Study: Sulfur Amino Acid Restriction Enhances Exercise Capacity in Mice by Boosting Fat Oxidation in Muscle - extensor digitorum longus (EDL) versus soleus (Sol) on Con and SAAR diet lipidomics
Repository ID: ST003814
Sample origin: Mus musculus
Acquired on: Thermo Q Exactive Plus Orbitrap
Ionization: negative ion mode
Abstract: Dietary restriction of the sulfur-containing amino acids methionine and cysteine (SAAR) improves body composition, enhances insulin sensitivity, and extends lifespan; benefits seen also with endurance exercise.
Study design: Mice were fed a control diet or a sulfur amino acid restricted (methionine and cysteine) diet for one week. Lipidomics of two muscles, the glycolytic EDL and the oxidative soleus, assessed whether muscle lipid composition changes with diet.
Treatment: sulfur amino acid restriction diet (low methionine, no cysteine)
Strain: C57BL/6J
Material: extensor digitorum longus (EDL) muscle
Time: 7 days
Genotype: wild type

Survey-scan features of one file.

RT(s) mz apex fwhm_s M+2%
1029 682.637 8.5e4 11 -
1029 286.000 3.9e4 45 -
1029 225.113 3.5e4 17 -
1029 491.317 3.4e4 6 -
1030 726.666 6.4e4 10 -
1030 761.928 5.1e4 8 -
1030 834.604 5.0e4 27 -
1030 301.130 4.3e4 100 -
1030 234.158 3.4e4 28 -
1032 742.985 4.7e4 8 -
1032 760.278 4.4e4 8 -
1032 313.130 3.8e4 13 -
1032 226.982 3.5e4 31 -
1032 381.231 3.5e4 14 -
1032 269.103 3.3e4 11 -
1033 780.392 8.4e4 14 -
1033 202.903 5.8e4 198 -
1033 411.348 5.5e4 31 -
1033 255.361 4.9e4 6 -
1033 692.960 3.1e4 8 -
1034 283.111 6.6e4 30 -
1034 856.424 5.3e4 7 -
1034 503.229 4.8e4 151 -
1034 803.632 4.7e4 78 -
1034 548.016 4.3e4 31 -
1034 734.941 4.0e4 10 -
1036 501.468 6.8e4 10 -
1036 672.589 4.2e4 8 -
1036 550.565 3.7e4 17 -
1036 343.176 3.6e4 16 -
1036 819.792 3.5e4 16 -
1036 253.145 3.3e4 11 -
1037 535.546 9.3e4 45 -
1037 383.317 4.6e4 10 -
1037 453.395 4.2e4 10 -
1037 209.155 4.1e4 30 -
1037 269.140 3.7e4 17 -
1037 943.725 3.2e4 7 -
1037 301.166 3.1e4 7 -
1039 930.717 9.6e4 10 -
1039 760.292 7.8e4 10 -
1039 283.415 6.4e4 78 -
1039 659.550 5.1e4 49 -
1039 744.280 4.8e4 7 -
1039 646.954 4.6e4 48 -
1039 222.830 4.0e4 10 -
1039 310.177 3.7e4 14 -
1039 493.499 3.5e4 17 -
1040 763.274 4.5e4 7 -
1040 341.161 4.5e4 17 -
1040 736.220 4.1e4 7 -
1040 343.140 3.8e4 11 -
1040 468.282 3.6e4 47 -
1040 347.171 3.5e4 13 -
1040 481.426 3.2e4 11 -
1042 228.205 5.3e4 8 -
1042 201.941 4.3e4 38 -
1042 270.252 4.2e4 48 -
1042 239.093 3.7e4 24 -
1042 259.082 3.5e4 14 -
1042 427.306 3.2e4 8 -
1043 748.404 7.9e4 7 -
1043 828.649 5.6e4 8 -
1043 506.204 3.8e4 13 -
1044 911.819 6.3e4 39 -
1044 721.028 3.0e4 10 -
1046 770.688 7.7e4 8 -
1046 767.690 5.2e4 8 -
1046 341.206 4.1e4 24 -
1046 213.077 4.0e4 20 -
1046 503.249 3.7e4 20 -
1046 809.283 3.3e4 11 -
1047 783.698 8.0e4 11 -
1047 623.610 6.5e4 7 -
1047 411.348 4.3e4 7 -
1047 691.962 4.0e4 66 -
1047 415.234 3.8e4 7 -
1047 727.568 3.2e4 13 -
1049 846.601 5.6e4 112 -
1049 747.542 4.0e4 20 -
1049 331.177 3.9e4 11 -
1050 684.609 1.0e5 16 -
1050 549.561 8.9e4 52 -
1050 919.725 5.4e4 10 -
1050 357.156 4.9e4 16 -
1050 851.474 3.9e4 21 -
1050 350.126 3.8e4 27 -
1050 454.172 2.9e4 11 -
1051 793.657 3.6e4 8 -
1053 313.130 3.1e4 10 -
1054 831.816 5.4e4 10 -
1054 978.799 4.4e4 17 -
1054 475.255 3.8e4 15 -
1054 381.231 3.6e4 15 -
1056 366.271 5.1e4 170 -
1056 724.542 3.6e4 13 -
1057 201.077 4.8e4 17 -
1057 754.584 4.3e4 11 -
1058 271.192 3.4e4 17 -
1060 945.741 9.8e4 17 -
1060 773.640 4.2e4 8 -
1060 445.207 4.2e4 18 -
1060 203.108 3.5e4 14 -
1061 758.976 8.4e4 20 -
1061 822.645 5.7e4 10 -
1061 239.202 4.8e4 11 -
1061 784.704 4.8e4 7 -
1061 269.140 4.6e4 31 -
1061 743.000 4.6e4 7 -
1061 286.000 4.0e4 25 -
1061 463.234 3.6e4 13 -
1063 742.666 7.2e4 20 -
1063 780.708 5.6e4 14 -
1063 519.149 4.8e4 35 -
1063 736.222 4.4e4 20 -
1063 341.206 4.2e4 13 -
1064 683.611 6.9e4 17 -
1064 744.282 6.4e4 20 -
1064 730.648 6.1e4 32 -
1064 503.484 5.0e4 8 -
1064 297.135 3.9e4 34 -
1064 725.644 3.7e4 11 -
1065 646.954 5.1e4 14 -
1065 811.588 4.7e4 65 -
1065 299.114 4.4e4 8 -
1067 971.757 9.9e4 11 -
1067 283.117 6.6e4 35 -
1067 752.678 5.1e4 8 -
1067 228.205 5.1e4 17 -
1067 727.568 4.6e4 22 -
1067 301.166 4.5e4 18 -
1068 722.670 8.6e4 6 -
1068 311.223 5.3e4 163 -
1068 213.113 4.5e4 18 -
1068 222.830 3.9e4 11 -
1068 263.129 3.4e4 10 -
1068 745.283 3.4e4 25 -
1070 884.456 7.9e4 8 -
1070 313.175 5.1e4 32 -
1070 371.208 4.3e4 10 -
1070 217.108 3.7e4 7 -
1070 207.103 3.4e4 11 -
1071 298.943 8.6e4 45 -
1071 312.299 5.7e4 56 -
1071 211.098 5.1e4 56 -
1071 209.155 4.7e4 14 -
1071 535.546 4.5e4 10 -
1071 710.643 4.4e4 10 -
1072 347.171 4.6e4 22 -
1072 401.130 3.6e4 14 -
1074 299.202 5.2e4 121 -
1074 503.249 4.2e4 25 -
1074 307.158 4.1e4 8 -
1074 387.166 3.9e4 17 -
1074 299.114 3.7e4 8 -
1075 798.720 8.8e4 14 -
1075 331.177 4.5e4 36 -
1075 453.395 4.1e4 17 -
1075 686.271 4.0e4 13 -
1075 213.077 3.9e4 15 -
1077 283.118 6.0e4 10 -
1077 763.269 5.1e4 31 -
1077 773.599 5.1e4 7 -
1077 774.675 4.8e4 7 -
1077 202.940 4.6e4 94 -
1077 782.589 4.0e4 48 -
1077 244.976 3.6e4 15 -
1077 871.624 3.4e4 11 -
1077 728.533 3.3e4 10 -
1078 760.283 1.0e5 10 -
1078 947.755 8.8e4 13 -
1078 389.273 7.5e4 11 -
1078 311.150 6.0e4 34 -
1078 811.729 5.1e4 8 -
1078 350.126 4.8e4 11 -
1080 758.945 1.1e5 22 -
1080 768.710 9.6e4 13 -
1080 461.239 5.6e4 17 -
1080 744.268 5.6e4 10 -
1080 503.229 5.2e4 44 -
1080 691.963 3.8e4 10 -
1080 572.501 3.5e4 18 -
1081 814.601 6.0e4 79 -
1081 820.653 5.4e4 17 -
1081 304.707 4.5e4 14 -
1081 721.028 3.5e4 14 -
1082 327.145 5.7e4 51 -
1082 831.557 5.7e4 34 -
1082 341.161 5.6e4 45 -
1082 219.175 5.3e4 192 -
1082 773.640 4.4e4 24 -
1084 973.771 1.0e5 13 -
1084 591.608 9.1e4 42 -
1084 736.681 9.0e4 8 -
1084 834.603 6.2e4 80 -
1084 873.864 5.4e4 7 -
1084 433.141 5.2e4 45 -
1084 347.171 5.0e4 18 -
1085 720.355 5.3e4 73 -
1085 705.591 5.0e4 21 -
